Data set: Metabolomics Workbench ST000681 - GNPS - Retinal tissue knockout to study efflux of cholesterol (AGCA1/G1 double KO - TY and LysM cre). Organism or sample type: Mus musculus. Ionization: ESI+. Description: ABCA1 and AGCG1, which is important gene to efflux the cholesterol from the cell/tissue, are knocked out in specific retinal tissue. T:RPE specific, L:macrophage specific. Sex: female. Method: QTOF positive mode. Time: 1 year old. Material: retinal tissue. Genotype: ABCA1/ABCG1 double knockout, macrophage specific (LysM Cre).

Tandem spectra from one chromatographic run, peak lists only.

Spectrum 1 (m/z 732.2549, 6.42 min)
m/z	124.9996	184.0728	185.0753	714.6010	730.2772
int	5	100	37	13	7

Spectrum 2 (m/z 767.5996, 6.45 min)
m/z	184.0728	339.2903	340.2930	625.5205	626.5235
int	22	9	5	29	100

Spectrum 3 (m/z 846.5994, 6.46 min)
m/z	631.5635	675.5359	772.5813	786.4785	816.5569	846.6049
int	5	100	10	4	84	13

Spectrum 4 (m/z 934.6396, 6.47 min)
m/z	184.0721	631.5519	675.5345	772.5262	772.5913	786.4685	816.5506	846.6046	934.6349
int	24	2	75	3	7	11	71	29	100

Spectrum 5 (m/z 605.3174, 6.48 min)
m/z	117.0101	575.3039	605.3168
int	20	39	100

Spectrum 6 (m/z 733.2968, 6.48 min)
m/z	184.0731	185.0759	186.0778	575.3060	605.3151	605.5545
int	100	28	11	13	34	4

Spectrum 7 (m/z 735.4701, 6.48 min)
m/z	86.0971	124.9998	184.0728	184.8562	184.9664	185.0747	479.3349	497.3452	552.5082	733.2341	733.6181
int	5	11	100	9	6	49	5	8	4	22	4

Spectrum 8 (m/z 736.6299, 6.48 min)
m/z	124.9999	184.0730	185.0755	186.0774	734.2342
int	5	100	45	24	9

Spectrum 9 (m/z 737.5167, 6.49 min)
m/z	184.0730	185.0761	186.0775	187.0797	735.2286
int	100	43	30	4	5

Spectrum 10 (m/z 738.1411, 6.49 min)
m/z	184.0734	185.0763	186.0772	187.0806
int	100	42	38	7

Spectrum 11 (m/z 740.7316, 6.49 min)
m/z	184.0724	185.0754	186.0763	599.4991	737.5808	738.5843
int	21	11	10	5	86	100

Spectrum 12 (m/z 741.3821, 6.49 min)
m/z	184.0729	185.0758	186.0785	599.5026	600.5040	737.5851	738.5811
int	8	5	7	9	3	90	100

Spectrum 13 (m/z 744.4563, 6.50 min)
m/z	184.0728	601.5208	603.5263	734.5688	735.5695	737.5812	738.5862	742.5692
int	39	76	14	17	4	4	4	100

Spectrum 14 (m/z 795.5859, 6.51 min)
m/z	146.9812	551.5023	573.4865	579.5329	697.4807	737.5813	756.5540	778.5590	795.5912
int	3	9	16	28	23	3	100	4	8

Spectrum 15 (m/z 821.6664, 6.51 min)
m/z	184.0727	551.5033	573.4896	579.5348	632.5725	697.4801	734.5694	737.5800	756.5543	763.6039	778.5660	795.5993
int	15	5	12	65	6	20	66	6	100	5	7	15

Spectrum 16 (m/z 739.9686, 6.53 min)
m/z	311.2581	364.2620	533.4925	599.5019	674.5076
int	49	23	15	10	100

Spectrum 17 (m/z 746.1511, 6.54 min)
m/z	184.0723	185.0772	311.2583	364.2603	533.4901	599.5033	674.5135	698.4782	703.4704	734.5745	735.5786	739.5838	740.5285	740.5762
int	71	7	28	14	17	28	100	4	6	18	24	13	21	12

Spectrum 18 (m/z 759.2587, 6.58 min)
m/z	184.0732	609.5267	750.5472
int	13	100	51

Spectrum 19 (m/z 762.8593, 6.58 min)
m/z	124.9997	184.0728	185.0753	186.0773	760.1661
int	6	100	51	29	12

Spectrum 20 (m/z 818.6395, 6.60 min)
m/z	184.0732	385.2756	390.2785	633.5291	677.5530	760.5881	774.5485	818.6386
int	16	12	5	4	3	100	21	22

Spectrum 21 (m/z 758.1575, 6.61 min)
m/z	184.0729	185.0748
int	100	3

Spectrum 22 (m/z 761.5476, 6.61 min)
m/z	86.0967	124.9992	184.0722	184.8557	184.9676	185.0741	497.3441	578.5219	757.6277	758.6240	759.1646
int	4	10	100	8	4	42	4	3	5	3	22

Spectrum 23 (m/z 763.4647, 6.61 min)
m/z	184.0730	185.0757	186.0772	187.0797	761.1573	761.5923
int	100	39	25	3	5	18

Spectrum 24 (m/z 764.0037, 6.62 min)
m/z	184.0729	185.0760	186.0773	187.0807	579.5331	623.5020
int	100	41	34	5	56	12

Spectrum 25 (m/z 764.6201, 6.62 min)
m/z	184.0729	185.0757	186.0771	187.0804	579.5343	623.5026
int	43	20	20	5	100	24

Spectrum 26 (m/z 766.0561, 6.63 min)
m/z	184.0725	185.0764	186.0776	187.0795	341.3047	579.5342	580.5405	581.5392	623.5053	625.5154	763.5976	764.5224
int	29	12	12	4	3	100	6	11	21	51	15	19

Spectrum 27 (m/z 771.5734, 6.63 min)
m/z	184.0727	579.5355	581.5399	623.5020	625.5201	630.5477	723.4971	760.5880	761.5915	763.5922	764.5950	765.6068	766.5500
int	16	24	11	5	39	5	3	29	5	5	100	4	51

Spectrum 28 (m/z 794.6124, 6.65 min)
m/z	184.0733	786.6036
int	86	100

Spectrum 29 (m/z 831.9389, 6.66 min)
m/z	184.0731	653.5338	786.6034	794.6078
int	32	4	100	32

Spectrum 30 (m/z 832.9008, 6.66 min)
m/z	184.0732	786.5972	794.6072
int	21	100	24
